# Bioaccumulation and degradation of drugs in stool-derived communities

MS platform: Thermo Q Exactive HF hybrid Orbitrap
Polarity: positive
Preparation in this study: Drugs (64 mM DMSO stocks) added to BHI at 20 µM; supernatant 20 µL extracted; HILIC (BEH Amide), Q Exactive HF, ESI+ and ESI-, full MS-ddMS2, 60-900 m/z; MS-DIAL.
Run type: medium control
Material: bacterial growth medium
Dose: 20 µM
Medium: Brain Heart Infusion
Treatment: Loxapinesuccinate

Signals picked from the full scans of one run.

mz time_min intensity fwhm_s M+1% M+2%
186.981 1.86 5.1e5 3 - -
247.144 1.86 4.6e5 2 - -
299.176 1.86 4.5e5 2 - -
98.072 1.86 4.2e5 2 - -
248.113 1.86 3.9e5 4 - -
477.283 1.86 3.8e5 2 - -
171.113 1.86 3.7e5 3 - -
208.144 1.86 3.3e5 2 - -
197.129 1.87 4.2e6 3 11 -
747.371 1.87 2.7e6 4 41 13
158.092 1.87 2.0e6 3 - -
272.128 1.87 9.2e5 2 - -
221.128 1.87 8.9e5 3 - -
198.113 1.87 6.0e5 3 - -
170.092 1.87 5.8e5 2 - -
510.293 1.87 5.8e5 3 - -
212.092 1.87 5.4e5 4 - -
609.361 1.87 5.0e5 2 - -
267.170 1.87 4.6e5 3 - -
235.144 1.87 3.5e5 4 - -
355.188 1.87 3.4e5 2 - -
230.102 1.87 4.4e6 4 10 -
272.161 1.87 5.6e5 4 - -
469.266 1.87 5.5e5 3 - -
101.108 1.87 5.0e5 2 - -
328.121 1.87 3.9e5 7 - -
118.123 1.87 3.9e5 12 - -
244.202 1.87 3.8e5 2 - -
151.075 1.88 2.5e6 3 11 -
168.102 1.88 1.9e6 3 - -
231.134 1.88 1.1e6 7 - -
413.240 1.88 6.2e5 5 - -
212.103 1.88 5.6e5 7 - -
307.144 1.88 5.4e5 3 - -
181.097 1.88 3.8e5 3 - -
329.182 1.88 3.7e5 2 - -
129.066 1.88 3.5e5 11 - -
90.055 1.89 4.0e6 6 - -
86.060 1.89 8.8e5 7 - -
293.113 1.89 8.8e5 3 - -
126.055 1.89 8.2e5 16 - -
220.108 1.89 7.1e5 2 - -
130.086 1.89 6.7e5 8 - -
219.113 1.89 6.3e5 7 - -
354.166 1.89 5.1e5 5 - -
100.112 1.89 4.7e5 9 - -
328.187 1.89 4.6e5 5 - -
331.198 1.89 4.0e5 4 - -
202.144 1.89 3.5e5 3 - -
269.186 1.89 4.4e6 6 14 -
176.092 1.89 2.3e6 4 - -
378.239 1.89 1.2e6 5 22 -
398.240 1.89 1.1e6 6 - -
182.081 1.89 1.1e6 5 - -
264.113 1.89 1.1e6 2 - -
489.308 1.89 1.1e6 4 - -
416.323 1.89 9.3e5 4 - -
310.213 1.89 8.8e5 3 - -
457.339 1.89 8.8e5 4 26 -
261.123 1.89 8.5e5 3 - -
372.224 1.89 5.4e5 4 - -
325.187 1.89 5.1e5 2 - -
503.253 1.89 4.3e5 4 - -
252.171 1.89 4.2e5 5 - -
200.103 1.89 4.0e5 3 - -
180.113 1.89 4.0e5 5 - -
651.371 1.89 3.9e5 3 - -
377.043 1.89 3.8e5 2 - -
196.108 1.89 3.6e5 5 - -
207.124 1.89 3.5e5 11 - -
155.082 1.90 1.1e6 2 - -
271.144 1.90 9.6e5 3 - -
542.283 1.90 9.6e5 3 - -
305.150 1.90 7.6e5 3 - -
127.087 1.90 7.6e5 3 - -
324.129 1.90 5.5e5 4 - -
299.197 1.90 4.5e5 3 - -
624.246 1.90 4.5e5 6 - -
343.129 1.90 4.4e5 2 - -
521.224 1.90 3.8e5 2 - -
505.230 1.91 2.0e6 3 29 -
275.103 1.91 1.1e6 3 - -
568.298 1.91 7.3e5 4 34 -
347.197 1.91 6.0e5 3 - -
382.184 1.91 4.9e5 2 - -
224.128 1.91 4.7e5 7 - -
136.076 1.91 3.7e5 6 - -
150.077 1.91 3.5e5 2 - -
232.154 1.91 2.2e6 3 12 -
324.203 1.91 1.7e6 3 19 -
237.160 1.91 1.4e6 4 - -
501.271 1.91 8.8e5 2 - -
520.241 1.91 6.6e5 2 - -
586.382 1.91 6.6e5 3 - -
140.107 1.91 5.9e5 3 - -
196.145 1.91 5.6e5 4 - -
590.284 1.91 5.6e5 3 36 -
370.070 1.91 4.7e5 5 - -
256.134 1.91 3.7e5 2 - -
126.078 1.91 3.3e5 3 - -
153.041 1.92 2.3e6 2 - -
507.282 1.92 1.9e6 3 31 -
264.134 1.92 1.5e6 7 - -
169.257 1.92 1.4e6 2 - -
479.212 1.92 9.6e5 4 26 -
455.323 1.92 9.3e5 5 29 -
66.116 1.92 7.9e5 3 - -
68.130 1.92 7.8e5 3 - -
113.071 1.92 7.4e5 3 - -
399.224 1.92 7.2e5 6 - -
110.060 1.92 6.0e5 3 - -
511.149 1.92 5.9e5 3 - -
266.187 1.92 5.9e5 5 - -
312.130 1.92 5.2e5 3 - -
372.213 1.92 5.0e5 3 - -
261.145 1.92 4.9e5 7 - -
431.265 1.92 4.2e5 5 - -
239.150 1.92 4.1e5 3 - -
274.176 1.92 3.7e5 5 - -
225.160 1.92 3.7e5 8 - -
251.101 1.92 3.5e5 3 - -
234.134 1.92 3.4e5 4 - -
84.126 1.92 3.4e5 2 - -
365.182 1.93 3.7e6 3 18 -
74.097 1.93 2.5e6 15 - -
120.081 1.93 2.2e6 5 - -
128.107 1.93 1.8e6 4 - -
134.071 1.93 1.7e6 3 - -
270.145 1.93 1.2e6 3 - -
324.064 1.93 1.1e6 6 14 -
329.043 1.93 9.7e5 5 - -
287.172 1.93 9.1e5 3 - -
203.049 1.93 8.8e5 4 - -
211.108 1.93 7.2e5 5 - -
230.116 1.93 6.7e5 3 - -
275.139 1.93 5.7e5 7 - -
141.066 1.93 5.0e5 5 - -
202.180 1.93 4.8e5 2 - -
188.139 1.93 4.1e5 4 - -
206.103 1.93 4.0e5 8 - -
103.055 1.93 3.9e5 4 - -
84.045 1.93 3.9e5 4 - -
265.118 1.93 3.8e5 6 - -
358.198 1.93 3.8e5 9 - -
554.213 1.93 3.7e5 3 - -
302.171 1.93 3.5e5 4 - -
216.123 1.93 3.5e5 3 - -
269.132 1.93 3.4e5 3 - -
222.171 1.93 3.0e6 3 17 -
427.219 1.93 1.7e6 4 22 -
206.085 1.93 1.6e6 3 17 -
479.262 1.93 1.0e6 3 22 -
366.202 1.93 7.5e5 3 - -
406.197 1.93 5.8e5 3 - -
573.303 1.93 5.4e5 2 - -
79.023 1.93 5.0e5 2 - -
449.201 1.93 4.1e5 3 - -
590.330 1.93 3.9e5 2 - -
322.187 1.93 3.9e5 2 - -
192.113 1.93 3.8e5 3 - -
566.272 1.93 3.6e5 3 - -
138.091 1.94 3.7e6 3 8 -
544.241 1.94 2.2e6 3 31 -
205.064 1.94 1.9e6 3 - -
701.388 1.94 5.3e5 2 - -
641.329 1.94 4.6e5 3 - -
338.183 1.94 3.5e5 3 - -
125.071 1.95 4.4e6 4 6 -
473.276 1.95 3.9e6 3 27 -
303.170 1.95 2.4e6 5 20 -
262.098 1.95 2.1e6 2 16 -
60.064 1.95 1.8e6 9 - -
392.255 1.95 1.7e6 3 23 -
221.103 1.95 1.6e6 3 - -
242.186 1.95 1.4e6 3 - -
475.293 1.95 1.2e6 5 25 -
604.334 1.95 1.2e6 3 34 -
295.129 1.95 9.8e5 3 - -
194.129 1.95 8.2e5 2 - -
114.055 1.95 6.7e5 5 - -
443.324 1.95 6.6e5 4 - -
115.087 1.95 6.5e5 3 - -
60.058 1.95 6.4e5 8 - -
144.102 1.95 6.0e5 18 - -
574.286 1.95 5.6e5 2 - -
146.129 1.95 5.2e5 3 - -
228.134 1.95 5.0e5 3 - -
330.181 1.95 4.4e5 3 - -
374.183 1.95 3.9e5 2 - -
248.161 1.95 3.3e5 4 - -
339.167 1.95 3.3e5 5 - -
203.103 1.96 2.9e6 4 10 7
172.108 1.96 2.2e6 2 - -
239.175 1.96 2.2e6 2 14 -
151.087 1.96 1.3e6 2 - -
193.097 1.96 7.7e5 2 - -
230.186 1.96 7.6e5 3 - -
245.129 1.96 6.8e5 3 - -
248.139 1.96 6.3e5 6 - -
150.066 1.96 5.6e5 2 - -
